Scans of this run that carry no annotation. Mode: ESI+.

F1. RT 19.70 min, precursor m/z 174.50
73.0656 22
91.0542 15
102.0927 13
135.0450 23
135.1051 20
149.0247 73
157.0913 14
158.1006 23
158.1555 100
159.0910 14
159.1601 14
161.0976 15
163.0450 13
163.1260 18

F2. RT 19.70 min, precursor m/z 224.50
91.0528 13
93.0699 11
145.1015 15
149.0233 100
158.0245 13
159.0661 17
165.0574 12
167.0912 11
177.1272 16
205.1587 68
206.1602 14
207.1691 13
217.1106 13
220.1808 24

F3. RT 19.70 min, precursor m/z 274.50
57.0695 4
58.0666 1
60.0808 2
74.0959 6
95.0844 2
121.0276 4
149.0226 100
150.0252 35
201.0472 2
205.0848 6
249.1923 1
251.1984 1
256.2983 5
270.2813 2

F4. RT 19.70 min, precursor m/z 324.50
107.0472 28
147.0795 33
149.0593 30
181.0860 91
186.2190 39
237.1489 63
295.2288 27
300.3560 100
301.1415 51
304.2994 44
310.2397 30
313.2340 18
317.1204 46
319.2251 18

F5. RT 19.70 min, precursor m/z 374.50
133.0968 27
149.0245 100
319.2674 39
329.2485 34
331.2687 45
343.2664 83
347.2600 34
353.2683 32
355.0742 28
357.2841 31
361.2784 57
365.2745 35
371.2983 97
372.3075 40

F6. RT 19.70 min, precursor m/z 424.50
221.1545 42
371.2945 88
375.3197 44
385.3108 60
387.3260 61
389.3267 61
391.3203 51
401.3009 100
403.3189 90
405.3469 67
411.3262 63
414.3279 53
419.3150 84
421.3324 64

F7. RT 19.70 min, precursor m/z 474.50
341.0178 50
401.3176 46
403.3158 38
427.3218 40
429.3377 67
445.1187 36
445.3315 63
447.3459 71
451.3460 40
457.2377 37
459.3100 47
461.3252 91
463.3399 100
465.3523 59

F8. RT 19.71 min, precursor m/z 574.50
519.4025 47
520.4119 15
551.3617 23
555.3586 15
559.3947 30
560.3971 16
562.3270 100
563.3363 52
564.3326 28
565.3428 17
567.3286 83
568.3333 28
569.3317 24
571.3361 31

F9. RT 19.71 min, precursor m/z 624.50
355.0693 36
356.0764 10
603.4156 14
607.3647 12
610.1866 47
611.1876 31
611.3611 100
612.1746 21
612.3652 31
613.1858 13
613.3588 18
617.4244 30
618.4308 12
619.4209 11

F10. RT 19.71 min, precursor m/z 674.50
341.0199 10
429.0883 11
655.3790 100
656.3839 44
656.4933 43
657.3835 24
657.4932 29
659.3974 16
661.4438 35
662.4506 15
663.4169 25
664.4470 16
665.3853 11
666.4565 12

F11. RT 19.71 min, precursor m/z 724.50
700.4138 14
701.4103 29
702.4218 19
705.4871 16
706.3543 9
706.4799 13
706.5409 12
708.4934 12
709.4261 18
711.4011 9
716.5270 11
717.3401 9
719.3886 11
722.5045 100

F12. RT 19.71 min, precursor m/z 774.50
752.5177 27
753.4429 24
755.4927 28
756.4219 26
757.4540 34
758.2169 57
758.3016 26
759.2183 49
759.3794 30
760.2161 37
760.5709 28
762.4907 27
766.5277 100
767.5240 48

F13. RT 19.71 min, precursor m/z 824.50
298.3462 36
805.5956 39
807.4924 40
808.4800 47
810.5638 100
811.5751 61
812.5425 35
813.0576 36
813.4367 38
813.6110 37
815.5510 38
817.4893 49
819.5477 34
820.6143 52

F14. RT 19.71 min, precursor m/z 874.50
298.3490 48
562.3212 61
818.9612 39
852.5590 36
854.5726 49
855.5791 65
856.5164 44
859.4652 59
861.5349 36
864.4159 44
864.6221 100
865.6199 63
866.5665 67
869.4612 39

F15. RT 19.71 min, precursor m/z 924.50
525.3052 54
562.3376 64
906.2487 84
906.5475 76
907.3067 56
907.5790 51
908.6418 59
913.5739 51
915.5293 46
916.5440 61
917.4787 46
921.6629 100
921.9838 90
922.0380 46

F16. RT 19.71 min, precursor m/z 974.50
505.3173 49
517.2822 41
546.3431 68
547.3595 38
562.3250 100
951.6187 48
954.4365 40
957.6046 55
958.1749 48
959.4725 40
960.4959 58
966.7026 45
967.5477 48
970.5715 40

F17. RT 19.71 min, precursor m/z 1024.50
562.3233 100
583.2713 40
1000.6642 47
1001.5821 47
1006.5107 47
1009.4303 50
1009.5956 52
1010.7028 76
1011.7371 42
1012.1145 42
1014.5586 42
1016.6709 47
1018.4819 42
1019.6042 63

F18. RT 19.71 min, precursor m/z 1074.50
562.3299 64
1053.5654 68
1054.6765 91
1055.3171 91
1055.7264 61
1059.5798 68
1061.6469 61
1062.6527 61
1067.9338 53
1068.6290 84
1068.7955 53
1069.9854 84
1070.7251 100
1072.3009 61

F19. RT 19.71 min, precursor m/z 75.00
50.0163 4
51.0226 6
53.0028 16
53.0397 9
57.0644 3
58.8646 6
59.0499 100
60.0525 14
60.0819 3
61.0301 7
65.0409 3
69.0451 27
70.0639 14
72.0790 4

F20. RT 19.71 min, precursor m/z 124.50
58.0663 61
59.0502 62
59.0724 27
65.0395 55
67.0530 17
73.0660 46
77.0378 18
91.0546 15
108.0764 16
109.0150 20
109.0642 14
118.0872 100
121.0310 39
122.0976 21

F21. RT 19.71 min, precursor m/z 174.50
59.0490 10
73.0659 15
91.0541 11
102.0931 12
135.0428 20
135.1020 20
149.0233 65
158.1026 16
158.1532 100
159.1571 13
162.1142 17
163.1250 12
165.1063 11
170.0962 11

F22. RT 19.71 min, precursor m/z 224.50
81.0706 13
119.0851 14
128.0637 12
129.0675 17
149.0242 100
159.0667 20
177.0552 14
205.1589 61
206.1631 12
207.1558 12
211.1657 13
219.1751 13
220.1824 21
222.1144 12

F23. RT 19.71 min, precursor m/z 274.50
57.0699 4
60.0807 2
71.0859 1
74.0962 8
81.0687 1
121.0304 3
149.0238 100
150.0274 11
151.0292 1
201.0491 1
205.0866 7
206.0889 1
256.2993 5
270.2802 2

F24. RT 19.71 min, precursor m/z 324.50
107.0487 28
147.0803 40
149.0609 36
181.0862 80
182.0898 20
186.2226 56
237.1505 51
295.2293 28
300.3530 100
301.1407 42
304.3030 48
305.2436 18
317.1161 67
321.2485 20

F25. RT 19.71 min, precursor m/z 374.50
133.1013 23
149.0245 100
259.1840 31
319.2642 28
329.2496 33
331.2651 38
343.2642 50
347.2604 32
349.2769 40
355.2725 26
361.2686 48
363.2887 34
366.2747 26
371.2979 66

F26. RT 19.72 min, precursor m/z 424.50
221.1525 41
371.2922 47
383.2906 55
385.3037 55
387.3227 45
391.3028 81
401.3006 100
403.3163 83
405.3365 43
411.3220 41
413.3354 51
414.3223 45
419.3144 96
421.3304 70

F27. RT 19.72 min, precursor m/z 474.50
341.0200 43
401.3236 59
403.3212 51
421.3344 47
427.3212 43
429.3372 66
445.1190 49
445.3352 55
447.3504 90
457.2383 65
459.3141 46
461.3260 93
463.3414 100
465.3519 81

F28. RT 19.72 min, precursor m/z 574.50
503.2555 17
519.4045 52
520.4116 20
551.3798 19
555.3732 20
559.3952 29
562.3270 89
563.3304 43
564.3337 20
565.3431 19
567.3315 100
568.3369 44
569.3307 30
571.3436 38

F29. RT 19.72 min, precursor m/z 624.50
221.0850 9
355.0715 25
603.3739 9
605.3612 9
610.1856 43
611.1891 29
611.3561 100
612.1854 28
612.3591 37
613.1827 10
613.3505 21
617.4166 27
618.4262 14
622.4163 9

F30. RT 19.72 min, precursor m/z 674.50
429.0908 12
655.3804 100
656.3858 43
656.4937 54
657.3827 27
657.4933 20
658.4073 9
660.4139 9
661.4311 27
662.4277 14
663.4169 28
664.4426 14
665.4329 15
666.4650 10

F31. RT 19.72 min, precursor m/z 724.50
184.0725 18
539.3399 15
595.2092 14
700.4158 35
701.4037 36
707.2378 14
708.4501 17
709.4274 19
711.3401 17
713.3726 17
715.4235 17
719.5325 14
721.5364 14
722.4979 100

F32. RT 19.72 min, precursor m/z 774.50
715.0944 20
752.4799 27
752.5240 21
753.3998 22
755.4940 23
757.3538 20
758.2139 65
759.2310 47
760.2100 42
761.2235 21
761.5506 30
766.5329 100
767.5357 45
768.5515 22

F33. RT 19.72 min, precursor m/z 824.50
562.3208 54
584.5195 50
802.4131 65
803.4854 83
804.0307 44
808.5419 43
810.5533 100
811.5649 72
817.3718 41
817.5307 72
820.5543 62
820.6100 82
821.5946 43
822.5685 43

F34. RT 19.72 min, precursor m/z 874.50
792.3145 44
853.4080 65
854.6151 59
855.5744 95
856.5386 45
861.5139 54
862.5107 55
863.0179 55
863.3636 54
864.6456 96
865.6474 100
868.4709 41
871.5007 43
872.5085 82

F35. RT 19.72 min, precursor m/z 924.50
528.5356 25
546.3517 37
905.0120 25
905.4387 30
906.2534 40
907.2747 44
908.6289 33
909.6403 25
910.2397 30
910.5155 25
911.0222 37
920.5565 33
922.0071 100
922.6514 35

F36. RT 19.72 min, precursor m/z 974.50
501.2867 42
543.3078 40
546.3584 44
562.3323 89
694.3762 43
955.0464 75
955.2074 42
956.6570 42
960.5780 53
961.5242 100
964.5532 55
965.5359 66
966.7055 72
968.9217 42

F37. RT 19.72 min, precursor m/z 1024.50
546.3451 86
559.2429 59
562.3268 50
563.2029 70
1002.5881 44
1002.7670 70
1004.6112 64
1006.6864 59
1008.7087 56
1010.6353 53
1011.5475 73
1011.6379 41
1016.6251 100
1019.8508 44

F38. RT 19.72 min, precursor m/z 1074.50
298.3454 53
562.3223 100
1051.6368 56
1054.6565 49
1058.6731 53
1059.6160 81
1060.5736 50
1061.5398 50
1061.6636 62
1062.6610 50
1063.6570 59
1066.7455 50
1067.6232 53
1070.6261 81

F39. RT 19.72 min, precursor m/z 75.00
51.0235 7
53.0025 17
53.0383 9
55.0557 6
56.0521 4
59.0502 100
60.0462 7
60.0545 4
61.0282 9
65.0375 7
67.0522 3
69.0453 17
70.0647 7
73.0660 4

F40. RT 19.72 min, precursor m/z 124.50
58.0651 56
59.0479 48
59.0721 16
65.0382 55
72.0807 21
73.0646 25
77.0377 20
91.0542 13
106.0627 13
108.0798 17
109.0092 14
118.0867 100
121.0277 33
122.0966 19

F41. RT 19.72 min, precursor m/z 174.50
57.0687 15
73.0643 18
81.0691 12
91.0519 14
121.0281 18
135.0440 19
135.1051 19
149.0236 77
150.0270 15
158.0981 20
158.1546 100
159.1576 12
162.1132 13
163.1226 19

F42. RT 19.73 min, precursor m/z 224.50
93.0684 22
119.0840 14
143.0824 16
145.1003 25
149.0216 100
159.0630 18
177.0526 15
203.1377 20
205.1570 90
206.1595 24
207.1675 21
217.1036 20
219.1758 20
220.1817 29

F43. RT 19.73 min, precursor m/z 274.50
57.0705 4
58.0660 1
60.0814 2
71.0855 2
74.0967 7
95.0864 1
121.0298 3
149.0246 100
150.0273 11
201.0493 2
205.0874 5
255.1812 1
256.3032 3
270.2830 2

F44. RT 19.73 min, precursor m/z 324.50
133.1002 16
147.0817 33
149.0613 25
181.0872 41
186.2230 58
237.1496 26
249.1926 15
277.2194 18
295.2325 26
300.3541 100
301.1461 35
304.3016 48
317.1173 64
321.2349 17

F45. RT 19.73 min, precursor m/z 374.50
147.1134 21
149.0228 100
279.2290 20
319.2658 20
329.2505 39
331.2657 31
343.2602 35
347.2688 26
349.2770 30
350.3045 20
355.0709 31
355.2661 22
371.2982 57
372.3011 22

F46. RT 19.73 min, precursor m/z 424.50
355.2690 31
373.2945 31
383.2904 30
385.3117 33
387.3260 32
391.3109 56
401.3003 100
403.3215 61
405.2466 33
405.3341 39
411.3229 45
413.3362 38
419.3119 67
421.3319 39

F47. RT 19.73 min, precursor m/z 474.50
341.0185 53
403.3185 42
427.3172 47
429.0926 40
429.3356 47
431.3477 43
445.1187 42
445.3255 64
447.3442 98
457.2308 48
459.3042 54
461.3250 72
463.3395 100
465.3486 64

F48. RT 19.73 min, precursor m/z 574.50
519.4045 50
551.3750 19
555.3591 18
559.3960 34
560.4114 19
561.3764 22
562.3301 82
563.3310 61
564.3372 24
565.3316 25
567.3342 100
568.3378 35
569.3338 24
571.3367 43

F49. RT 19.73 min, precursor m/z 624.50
281.0539 9
355.0711 32
356.0725 12
605.4133 10
607.3461 9
610.1873 35
611.1884 25
611.3577 100
612.1850 20
612.3589 37
613.1898 9
613.3508 26
617.4231 24
618.4278 12

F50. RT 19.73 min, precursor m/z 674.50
429.0903 13
655.3815 100
656.3818 36
656.4953 50
657.3840 29
657.4997 16
658.4902 11
660.3972 15
661.4335 20
662.4224 11
663.4270 18
664.4266 10
665.4459 12
672.4182 9

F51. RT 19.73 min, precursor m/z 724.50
184.0722 17
700.4116 24
701.4099 38
702.3893 28
703.4392 17
705.4551 26
706.4864 12
709.4286 16
710.4186 19
713.4126 12
716.2926 12
719.5060 14
722.5053 100
724.5046 16

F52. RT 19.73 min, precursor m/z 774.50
563.2213 26
752.5206 24
753.4700 36
757.3616 27
758.2266 72
759.2295 57
759.5377 30
760.2238 25
760.5439 25
761.2122 34
765.4421 26
766.5350 100
767.5269 47
772.4720 26

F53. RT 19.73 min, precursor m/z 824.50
802.4462 35
804.5291 40
809.5020 35
810.5451 100
811.5559 62
812.4883 35
812.5703 46
814.5244 40
816.3362 32
817.4454 38
817.5576 51
820.6036 96
821.5998 64
822.5684 73

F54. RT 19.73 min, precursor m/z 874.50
710.4832 61
850.6078 48
851.4022 48
852.5258 56
854.5577 59
855.5567 81
858.3277 59
859.4957 51
860.5616 59
864.6172 92
865.6323 100
867.4516 75
868.5423 62
872.5251 49

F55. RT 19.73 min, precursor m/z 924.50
562.3367 44
664.4203 35
798.3744 58
905.4855 35
906.2634 42
907.2864 59
910.2415 55
914.6833 42
917.7914 36
919.5635 36
920.5386 46
921.3202 47
921.9990 100
922.6581 40

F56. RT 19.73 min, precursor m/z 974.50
487.3344 46
562.3376 67
696.3924 74
884.2386 50
953.5408 69
957.5958 64
959.4833 47
960.1585 90
960.5450 64
962.1380 58
964.6000 100
965.3033 64
965.4856 47
972.1144 53

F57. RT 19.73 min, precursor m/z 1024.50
546.3491 69
1000.6528 64
1001.6443 47
1004.9116 53
1005.6266 82
1006.6195 100
1007.5104 47
1009.5906 53
1010.7726 68
1011.5181 53
1013.7748 50
1015.5708 47
1017.5283 53
1021.6116 80

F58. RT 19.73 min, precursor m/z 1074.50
298.3503 42
562.3292 43
563.3411 37
956.1941 48
1034.7290 40
1053.6488 51
1056.6145 81
1057.5771 54
1060.5963 46
1061.6129 41
1062.5933 38
1065.5709 100
1067.9695 59
1070.0039 67

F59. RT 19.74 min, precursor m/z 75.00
52.9999 12
53.0394 5
55.0564 3
56.0513 5
58.0636 3
59.0483 100
60.0474 9
60.0810 4
61.0285 9
65.0365 5
69.0443 19
70.0643 6
72.0800 5
73.0617 2

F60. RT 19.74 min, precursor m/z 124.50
58.0645 36
59.0486 56
59.0725 18
65.0377 47
72.0806 16
73.0640 38
77.0377 23
79.0540 13
91.0520 22
93.0555 19
108.0792 15
118.0861 100
121.0291 31
122.0923 15

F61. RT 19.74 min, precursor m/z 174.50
73.0642 31
102.0909 19
105.0680 16
135.0417 35
135.0993 22
149.0234 77
150.0256 13
152.0668 14
157.0886 13
158.0980 25
158.1524 100
162.1145 24
163.0370 17
163.1225 16

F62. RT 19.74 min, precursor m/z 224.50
93.0697 11
119.0851 13
121.0286 11
145.1030 13
149.0242 100
155.0728 11
159.0646 17
177.0545 14
205.1594 77
206.1631 12
208.1727 11
217.1076 15
219.1774 19
220.1844 28

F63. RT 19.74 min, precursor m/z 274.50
57.0706 5
60.0809 1
71.0857 1
72.0803 1
74.0970 8
119.0849 1
121.0274 3
149.0232 100
150.0267 11
151.0273 1
201.0442 2
205.0873 6
256.2997 3
270.2800 1

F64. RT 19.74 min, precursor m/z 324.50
147.0809 40
149.0626 17
181.0861 49
186.2202 32
237.1490 23
279.2307 18
293.2065 18
295.2233 21
300.3521 100
301.1405 38
304.3006 37
311.2284 17
317.1144 64
319.1223 17

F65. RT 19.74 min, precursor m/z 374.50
149.0227 100
163.0779 35
319.2677 31
329.2515 23
331.2633 27
343.2625 29
349.2751 36
355.0731 39
358.3705 30
361.2813 55
365.2818 25
367.2900 22
371.1114 24
371.2997 47

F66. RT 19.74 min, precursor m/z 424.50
279.2329 53
371.2926 80
387.3261 62
389.3227 60
391.3077 72
401.3036 100
403.3213 94
405.3427 41
407.3334 60
409.3008 50
411.3277 55
414.3270 51
419.3148 61
421.3349 54

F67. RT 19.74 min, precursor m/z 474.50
341.0184 62
391.3470 40
411.3260 39
429.3377 76
431.3481 50
445.1195 50
445.3334 85
447.3493 100
449.3608 38
457.2396 40
459.3141 52
461.3252 95
463.3444 85
465.3589 100

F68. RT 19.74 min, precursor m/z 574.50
519.4060 38
551.3763 18
553.3562 15
555.3666 16
557.3771 14
559.4008 21
561.3095 13
562.3309 58
563.3350 33
564.3348 21
567.3314 100
568.3332 42
569.3241 32
571.3390 23

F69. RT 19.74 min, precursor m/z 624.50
221.0836 10
355.0670 29
607.3397 9
609.4522 11
610.1824 42
611.1838 21
611.3540 100
612.1797 30
612.3591 49
613.1837 11
613.3554 26
616.1696 11
617.4194 24
619.4088 13

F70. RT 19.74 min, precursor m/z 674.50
429.0917 12
616.1705 12
655.3786 100
656.3745 35
656.4907 59
657.3821 25
657.4984 24
659.3825 10
661.4326 39
662.4354 12
663.4276 20
664.4517 17
665.4343 13
666.4512 11

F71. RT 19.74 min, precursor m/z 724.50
184.0759 16
700.4111 28
701.4056 36
705.3939 18
705.4950 23
708.4829 32
713.4072 13
714.4574 14
715.4138 14
716.5001 13
717.3452 12
717.4755 12
719.4386 11
722.5060 100

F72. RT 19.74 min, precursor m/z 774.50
184.0751 38
758.2212 80
758.5790 46
759.2393 67
759.3910 33
759.4834 32
760.5882 36
762.2241 30
762.5705 31
763.5035 39
766.5339 100
767.5225 97
769.4708 37
772.5696 35

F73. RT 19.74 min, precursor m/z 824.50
769.0834 40
801.5195 35
802.4680 30
803.5002 30
805.4736 33
808.5569 50
809.5024 49
810.5521 74
811.5645 58
814.5610 31
818.5423 46
819.5432 52
820.6097 100
822.5909 40

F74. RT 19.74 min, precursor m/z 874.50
666.4003 29
678.4056 53
854.5947 31
855.5574 40
858.5098 40
859.5165 37
859.5626 25
860.5221 47
862.9967 31
864.6105 100
865.6370 53
867.5443 27
870.4993 25
871.5246 28

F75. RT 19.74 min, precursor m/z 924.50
562.3267 52
676.3920 54
884.1962 53
901.5533 51
904.9397 62
905.5793 45
908.2488 70
910.2943 49
913.6204 54
915.6196 49
918.5165 57
920.5568 45
921.5139 90
922.0052 100

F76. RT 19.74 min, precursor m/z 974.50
531.2490 51
535.2375 59
546.3636 57
562.3315 55
951.4739 86
952.5971 61
952.8135 78
953.6062 75
955.4522 64
956.1696 65
959.8400 54
960.6404 93
963.5475 86
965.5179 100

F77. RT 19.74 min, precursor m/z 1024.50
546.3205 54
547.2147 51
562.3251 95
563.3273 98
567.3093 52
1001.5463 80
1002.6938 53
1006.5629 54
1007.5421 81
1007.9257 69
1010.7162 54
1013.6099 54
1014.6023 100
1022.6570 69

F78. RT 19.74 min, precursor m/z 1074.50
562.3325 73
1032.9902 81
1051.6930 61
1051.8324 89
1053.7203 82
1062.6489 69
1062.7544 73
1063.5953 69
1063.6987 96
1065.6222 62
1066.5992 76
1066.6697 100
1068.9441 62
1069.9602 62

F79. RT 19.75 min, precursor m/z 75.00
51.0232 4
53.0027 22
53.0399 4
55.0543 7
56.0493 4
58.0670 4
59.0504 100
60.0503 15
61.0305 9
65.0380 6
67.0443 5
69.0449 20
70.0651 14
72.0804 5

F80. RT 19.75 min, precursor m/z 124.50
58.0653 67
59.0499 48
59.0728 20
65.0383 54
72.0807 23
73.0648 32
91.0544 28
93.0568 13
100.0758 12
108.0800 17
118.0869 100
119.0866 14
121.0275 42
122.0977 23

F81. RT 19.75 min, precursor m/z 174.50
59.0489 20
73.0654 28
102.0937 17
121.0898 16
135.0427 23
135.1000 28
149.0236 78
157.0896 19
158.0949 18
158.1543 100
159.1564 15
162.1136 29
163.1284 18
172.1051 18

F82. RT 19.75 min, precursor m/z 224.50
105.0725 12
119.0863 12
145.1036 19
149.0244 100
159.0680 20
177.0555 12
177.1258 11
205.1607 71
207.1679 21
209.1487 12
217.1124 12
219.1776 13
220.1842 33
222.1135 12

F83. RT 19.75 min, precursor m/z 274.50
57.0704 4
60.0804 1
74.0966 6
95.0861 2
121.0279 3
149.0233 100
150.0271 10
151.0305 1
201.0470 1
205.0857 7
206.0932 1
251.1922 2
256.3002 5
270.2802 2

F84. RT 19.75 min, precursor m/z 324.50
112.8942 17
147.0791 41
181.0873 29
186.2196 49
237.1448 23
279.2311 16
300.3507 100
301.1388 49
304.3004 38
305.2542 17
307.2202 17
310.2443 17
317.1133 62
318.1150 17

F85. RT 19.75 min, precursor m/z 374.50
149.0243 100
163.0757 31
317.2454 30
319.2682 26
331.2629 52
333.2834 26
343.2633 27
347.2599 29
349.2823 36
353.2616 22
357.2785 22
365.1443 23
368.3200 22
371.2989 55

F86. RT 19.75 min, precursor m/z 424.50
279.2314 58
371.2948 54
387.3249 67
389.3404 56
391.3013 92
401.2927 60
403.3163 100
405.2470 50
407.3252 49
409.3222 51
411.3284 60
413.3428 52
419.3177 86
421.3326 78

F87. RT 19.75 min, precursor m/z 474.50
341.0201 50
391.3408 47
403.3185 44
413.3412 41
427.3188 44
429.3387 68
431.3496 55
445.1236 44
445.3307 57
447.3501 90
459.3218 46
461.3247 87
463.3448 100
465.3536 57

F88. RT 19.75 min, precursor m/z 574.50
519.4031 34
551.3517 28
555.3473 20
557.3651 16
559.3942 27
560.4026 14
561.3146 17
562.3246 50
563.3247 41
564.3292 17
567.3271 100
568.3278 46
569.3239 25
571.3428 33

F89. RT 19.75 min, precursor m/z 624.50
221.0852 13
355.0717 41
356.0724 14
603.4009 15
610.1870 57
611.1868 40
611.3580 100
612.1789 26
612.3646 41
613.1913 20
613.3674 24
617.4128 26
618.4301 11
621.4139 11

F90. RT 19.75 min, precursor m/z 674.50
341.0191 10
429.0943 12
651.4201 11
655.3840 100
656.3825 41
656.4974 73
657.3914 23
657.4962 39
659.3845 10
660.4074 10
661.4261 28
663.4278 18
664.4385 14
666.4574 15

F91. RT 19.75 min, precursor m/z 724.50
184.0752 14
700.4045 23
701.4133 39
704.5126 21
705.3540 12
705.4432 13
708.2567 14
709.4240 14
713.0983 12
713.4186 21
717.4081 19
718.4508 19
720.4297 12
722.5063 100

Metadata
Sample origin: Homo sapiens
Mass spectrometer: TripleTOF 5600+
Sample: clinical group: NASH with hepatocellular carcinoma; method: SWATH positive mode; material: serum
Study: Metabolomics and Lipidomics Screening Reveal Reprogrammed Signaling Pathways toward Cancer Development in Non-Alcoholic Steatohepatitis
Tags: NASH, HCC, Cancer, Metabolomics
